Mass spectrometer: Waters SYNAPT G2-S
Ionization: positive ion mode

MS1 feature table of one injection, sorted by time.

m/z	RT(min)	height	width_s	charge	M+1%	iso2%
331.098	5.11	4.8e2	13	-	-	-
303.131	5.11	4.2e2	7	-	-	-
455.157	5.14	6.6e2	16	-	-	-
456.240	5.14	5.0e2	8	-	-	-
443.328	5.14	4.0e2	15	-	-	-
705.120	5.16	5.5e2	51	-	-	-
265.023	5.16	5.3e2	17	-	-	-
332.302	5.16	5.0e2	26	-	-	-
210.091	5.16	4.7e2	10	-	-	-
440.168	5.16	4.6e2	28	-	-	-
260.090	5.16	4.6e2	27	-	-	-
354.279	5.18	4.1e2	5	-	-	-
400.170	5.19	7.5e2	33	-	-	-
356.110	5.19	4.7e2	11	-	-	-
294.142	5.19	4.1e2	20	-	-	-
184.094	5.19	4.1e2	5	-	-	-
151.112	5.21	4.7e2	13	-	-	-
307.125	5.21	4.0e2	9	-	-	-
181.084	5.23	4.1e2	11	-	-	-
584.463	5.23	4.0e2	9	-	-	-
790.578	5.24	5.3e2	16	-	-	-
405.208	5.24	4.4e2	10	-	-	-
384.213	5.26	5.4e2	21	-	-	-
139.986	5.26	4.6e2	36	-	-	-
341.016	5.26	4.2e2	8	-	-	-
254.045	5.26	4.0e2	6	-	-	-
429.087	5.28	6.2e2	16	-	-	-
353.208	5.28	5.2e2	12	-	-	-
432.101	5.28	4.0e2	12	-	-	-
318.096	5.30	6.1e2	21	-	-	-
313.154	5.30	5.9e2	16	-	-	-
471.107	5.30	5.3e2	14	-	-	-
365.105	5.31	4.9e2	11	-	-	-
162.089	5.31	4.4e2	10	-	-	-
502.489	5.31	4.3e2	25	-	-	-
363.367	5.31	4.2e2	19	-	-	-
333.187	5.31	4.2e2	13	-	-	-
401.258	5.31	4.0e2	27	-	-	-
276.106	5.33	7.6e2	12	-	-	-
679.431	5.33	5.4e2	17	-	-	-
